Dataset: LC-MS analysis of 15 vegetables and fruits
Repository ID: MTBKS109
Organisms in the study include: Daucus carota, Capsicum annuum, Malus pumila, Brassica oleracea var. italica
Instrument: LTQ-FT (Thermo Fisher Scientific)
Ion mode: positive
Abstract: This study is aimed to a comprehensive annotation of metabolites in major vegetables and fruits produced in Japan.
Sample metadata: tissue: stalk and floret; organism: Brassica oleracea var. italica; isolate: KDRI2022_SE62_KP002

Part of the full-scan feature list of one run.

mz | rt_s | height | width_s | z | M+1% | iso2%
615.786 | 1042 | 1.4e4 | 25 | - | - | -
650.221 | 1042 | 8.2e3 | 21 | - | - | -
438.054 | 1044 | 5.1e4 | 64 | - | - | -
455.081 | 1044 | 3.7e4 | 67 | - | - | -
358.098 | 1044 | 1.9e4 | 65 | - | - | -
407.078 | 1044 | 1.8e4 | 52 | - | - | -
246.144 | 1046 | 1.6e4 | 60 | - | - | -
1127.649 | 1054 | 1.5e4 | 21 | - | - | -
381.080 | 1054 | 7.5e3 | 37 | - | - | -
441.894 | 1058 | 1.1e4 | 14 | - | - | -
685.139 | 1058 | 7.2e3 | 41 | - | - | -
391.283 | 1060 | 1.2e4 | 41 | - | - | -
670.717 | 1062 | 1.1e4 | 22 | - | - | -
846.071 | 1065 | 1.1e4 | 52 | - | - | -
687.168 | 1065 | 7.8e3 | 22 | - | - | -
308.090 | 1068 | 1.2e4 | 52 | - | - | -
439.057 | 1070 | 1.1e4 | 46 | - | - | -
306.081 | 1070 | 9.3e3 | 40 | - | - | -
216.122 | 1073 | 1.2e4 | 119 | - | - | -
959.679 | 1076 | 1.4e4 | 41 | - | - | -
962.235 | 1081 | 2.0e4 | 79 | - | - | -
567.095 | 1081 | 9.6e3 | 20 | - | - | -
417.021 | 1081 | 9.1e3 | 37 | - | - | -
673.218 | 1083 | 3.5e4 | 16 | - | - | -
604.118 | 1083 | 1.2e4 | 21 | - | - | -
665.232 | 1083 | 9.5e3 | 21 | - | - | -
204.086 | 1083 | 7.8e3 | 54 | - | - | -
505.037 | 1086 | 2.7e4 | 42 | - | - | -
633.072 | 1086 | 1.3e4 | 27 | - | - | -
359.017 | 1086 | 9.7e3 | 33 | - | - | -
495.083 | 1088 | 1.3e4 | 40 | - | - | -
704.217 | 1088 | 9.3e3 | 37 | - | - | -
322.076 | 1091 | 2.4e4 | 59 | - | - | -
748.640 | 1091 | 2.3e4 | 46 | - | - | -
484.116 | 1091 | 2.2e4 | 39 | - | - | -
171.076 | 1091 | 1.9e4 | 64 | - | - | -
747.086 | 1094 | 2.8e4 | 171 | - | - | -
685.155 | 1094 | 9.1e3 | 30 | - | - | -
964.822 | 1097 | 2.1e4 | 27 | - | - | -
967.417 | 1097 | 1.6e4 | 110 | - | - | -
625.237 | 1099 | 3.5e4 | 41 | 1 | 28 | -
962.247 | 1099 | 1.9e4 | 22 | - | - | -
615.793 | 1099 | 1.4e4 | 24 | - | - | -
271.001 | 1099 | 9.3e3 | 58 | - | - | -
645.165 | 1105 | 6.2e4 | 41 | 1 | 26 | -
634.085 | 1105 | 1.0e4 | 27 | - | - | -
607.207 | 1108 | 2.9e4 | 32 | - | - | -
325.210 | 1108 | 1.0e4 | 105 | - | - | -
375.996 | 1108 | 7.4e3 | 19 | - | - | -
629.186 | 1110 | 1.7e4 | 39 | - | - | -
704.223 | 1110 | 1.4e4 | 16 | - | - | -
344.132 | 1113 | 8.8e3 | 29 | - | - | -
1124.113 | 1116 | 1.1e4 | 18 | - | - | -
322.106 | 1116 | 7.5e3 | 18 | - | - | -
360.149 | 1132 | 7.5e3 | 29 | - | - | -
847.061 | 1135 | 1.1e4 | 23 | - | - | -
964.822 | 1140 | 1.9e4 | 18 | - | - | -
789.101 | 1140 | 1.1e4 | 35 | - | - | -
195.088 | 1143 | 7.4e3 | 48 | - | - | -
311.123 | 1145 | 3.0e4 | 82 | - | - | -
786.287 | 1147 | 1.2e4 | 27 | - | - | -
843.095 | 1152 | 2.5e4 | 21 | - | - | -
950.330 | 1152 | 2.2e4 | 30 | - | - | -
325.209 | 1152 | 9.0e3 | 45 | - | - | -
830.288 | 1159 | 1.8e4 | 80 | - | - | -
480.201 | 1165 | 1.2e4 | 21 | - | - | -
525.200 | 1165 | 1.2e4 | 48 | - | - | -
828.272 | 1168 | 2.1e4 | 74 | - | - | -
526.193 | 1168 | 1.5e4 | 59 | - | - | -
480.208 | 1168 | 1.0e4 | 16 | - | - | -
967.411 | 1171 | 1.5e4 | 30 | - | - | -
572.354 | 1171 | 1.4e4 | 72 | - | - | -
662.212 | 1171 | 1.4e4 | 55 | - | - | -
373.123 | 1175 | 1.5e4 | 64 | - | - | -
524.196 | 1178 | 4.2e4 | 82 | - | - | -
452.158 | 1178 | 2.8e4 | 21 | - | - | -
287.221 | 1178 | 1.1e4 | 143 | - | - | -
363.154 | 1180 | 4.6e4 | 55 | - | - | -
827.264 | 1180 | 1.5e4 | 53 | - | - | -
362.143 | 1189 | 1.5e4 | 67 | - | - | -
297.082 | 1189 | 1.4e4 | 98 | - | - | -
826.258 | 1191 | 4.0e4 | 60 | - | - | -
244.092 | 1194 | 2.8e4 | 16 | - | - | -
645.164 | 1198 | 8.0e4 | 23 | - | - | -
629.191 | 1198 | 2.8e4 | 18 | - | - | -
661.124 | 1198 | 2.5e4 | 18 | - | - | -
753.272 | 1198 | 2.0e4 | 23 | - | - | -
246.144 | 1205 | 1.4e4 | 10 | - | - | -
931.311 | 1207 | 1.1e5 | 16 | 1 | 32 | -
969.262 | 1207 | 4.6e4 | 25 | - | - | -
667.226 | 1207 | 3.0e4 | 22 | - | - | -
781.258 | 1207 | 2.6e4 | 37 | - | - | -
493.116 | 1207 | 1.3e4 | 21 | - | - | -
649.218 | 1209 | 5.4e4 | 37 | - | - | -
594.163 | 1212 | 4.9e4 | 24 | - | - | -
324.206 | 1212 | 3.5e4 | 384 | - | - | -
404.118 | 1212 | 3.1e4 | 9 | - | - | -
839.160 | 1212 | 1.4e4 | 20 | - | - | -
911.285 | 1214 | 1.0e5 | 9 | - | - | -
280.139 | 1214 | 8.6e4 | 14 | - | - | -
625.238 | 1214 | 7.7e4 | 7 | - | - | -
647.204 | 1214 | 6.9e4 | 12 | - | - | -
268.048 | 1214 | 6.6e4 | 9 | - | - | -
314.090 | 1214 | 2.2e4 | 9 | - | - | -
590.204 | 1214 | 2.1e4 | 23 | - | - | -
914.299 | 1216 | 9.0e4 | 27 | - | - | -
325.113 | 1216 | 2.2e4 | 12 | - | - | -
295.102 | 1216 | 1.9e4 | 13 | - | - | -
677.021 | 1221 | 1.0e5 | 108 | - | - | -
750.203 | 1221 | 8.9e4 | 111 | - | - | -
675.750 | 1221 | 8.7e4 | 39 | - | - | -
614.739 | 1221 | 8.5e4 | 45 | - | - | -
748.643 | 1221 | 6.4e4 | 13 | - | - | -
674.482 | 1221 | 6.1e4 | 63 | - | - | -
671.960 | 1221 | 5.0e4 | 76 | - | - | -
962.241 | 1221 | 4.8e4 | 42 | - | - | -
615.791 | 1221 | 3.4e4 | 118 | - | - | -
751.768 | 1221 | 3.0e4 | 111 | - | - | -
752.196 | 1224 | 6.5e4 | 27 | - | - | -
843.095 | 1224 | 6.1e4 | 94 | - | - | -
613.775 | 1224 | 5.4e4 | 27 | - | - | -
736.524 | 1224 | 3.9e4 | 35 | - | - | -
613.689 | 1224 | 3.2e4 | 38 | - | - | -
789.128 | 1224 | 2.4e4 | 27 | - | - | -
438.979 | 1228 | 1.3e5 | 14 | - | - | -
409.019 | 1228 | 1.1e5 | 14 | - | - | -
631.006 | 1228 | 9.5e4 | 14 | - | - | -
612.644 | 1228 | 6.5e4 | 122 | - | - | -
234.060 | 1228 | 6.2e4 | 14 | - | - | -
230.990 | 1228 | 5.2e4 | 14 | - | - | -
473.176 | 1228 | 5.0e4 | 14 | - | - | -
964.823 | 1228 | 4.8e4 | 97 | - | - | -
437.971 | 1231 | 8.6e4 | 18 | - | - | -
615.038 | 1231 | 2.9e4 | 14 | - | - | -
324.128 | 1235 | 9.3e4 | 32 | - | - | -
223.107 | 1235 | 2.5e4 | 46 | - | - | -
256.129 | 1239 | 4.2e4 | 16 | - | - | -
165.054 | 1239 | 3.6e4 | 37 | - | - | -
524.195 | 1239 | 2.7e4 | 40 | - | - | -
311.124 | 1239 | 2.0e4 | 25 | - | - | -
363.154 | 1243 | 4.8e4 | 34 | - | - | -
830.284 | 1243 | 4.1e4 | 44 | - | - | -
526.194 | 1243 | 2.7e4 | 28 | - | - | -
293.170 | 1247 | 5.4e4 | 18 | - | - | -
828.273 | 1247 | 4.8e4 | 59 | - | - | -
967.420 | 1247 | 2.9e4 | 86 | - | - | -
644.216 | 1251 | 3.3e4 | 48 | - | - | -
569.148 | 1254 | 4.2e4 | 40 | - | - | -
277.157 | 1254 | 3.6e4 | 44 | - | - | -
1120.618 | 1260 | 2.0e4 | 34 | - | - | -
414.149 | 1263 | 2.0e4 | 26 | - | - | -
371.142 | 1268 | 2.5e4 | 32 | - | - | -
132.102 | 1272 | 6.3e4 | 66 | - | - | -
269.160 | 1272 | 4.5e4 | 18 | - | - | -
522.377 | 1272 | 3.2e4 | 72 | - | - | -
263.196 | 1272 | 2.6e4 | 33 | - | - | -
474.214 | 1272 | 1.5e4 | 33 | - | - | -
594.239 | 1275 | 3.1e4 | 48 | - | - | -
368.158 | 1275 | 2.5e4 | 34 | - | - | -
364.171 | 1275 | 2.1e4 | 21 | - | - | -
778.293 | 1279 | 3.9e4 | 51 | - | - | -
321.165 | 1279 | 2.6e4 | 41 | - | - | -
368.154 | 1279 | 1.9e4 | 55 | - | - | -
312.166 | 1279 | 1.7e4 | 21 | - | - | -
307.150 | 1288 | 5.1e4 | 30 | - | - | -
614.739 | 1293 | 6.4e4 | 44 | - | - | -
670.709 | 1293 | 1.9e4 | 41 | - | - | -
261.144 | 1297 | 7.4e4 | 29 | - | - | -
484.115 | 1297 | 6.7e4 | 28 | - | - | -
651.113 | 1297 | 4.0e4 | 28 | - | - | -
962.241 | 1297 | 2.7e4 | 96 | - | - | -
259.092 | 1302 | 1.3e5 | 24 | - | - | -
371.603 | 1302 | 4.8e4 | 20 | - | - | -
355.072 | 1302 | 2.6e4 | 15 | - | - | -
667.078 | 1302 | 2.5e4 | 24 | - | - | -
265.121 | 1305 | 3.5e4 | 19 | - | - | -
294.154 | 1305 | 2.9e4 | 69 | - | - | -
611.603 | 1305 | 1.3e4 | 30 | - | - | -
287.221 | 1312 | 1.1e4 | 110 | - | - | -
369.132 | 1320 | 1.9e4 | 24 | - | - | -
1127.648 | 1320 | 1.2e4 | 38 | - | - | -
331.136 | 1329 | 5.2e4 | 21 | - | - | -
166.072 | 1329 | 3.2e4 | 24 | - | - | -
748.639 | 1337 | 2.0e4 | 23 | - | - | -
249.205 | 1337 | 1.4e4 | 26 | - | - | -
198.185 | 1341 | 9.3e3 | 92 | - | - | -
391.285 | 1345 | 1.1e4 | 48 | - | - | -
448.217 | 1351 | 2.3e4 | 24 | - | - | -
480.169 | 1351 | 1.0e4 | 57 | - | - | -
334.148 | 1355 | 9.8e3 | 17 | - | - | -
438.055 | 1358 | 2.2e4 | 49 | - | - | -
260.196 | 1368 | 3.0e4 | 24 | - | - | -
420.107 | 1368 | 1.1e4 | 65 | - | - | -
664.230 | 1368 | 1.0e4 | 49 | - | - | -
265.121 | 1373 | 2.8e4 | 25 | - | - | -
188.055 | 1378 | 2.3e4 | 44 | - | - | -
464.080 | 1382 | 1.1e4 | 62 | - | - | -
369.127 | 1386 | 1.2e4 | 38 | - | - | -
324.128 | 1386 | 9.3e3 | 33 | - | - | -
164.074 | 1389 | 1.6e4 | 56 | - | - | -
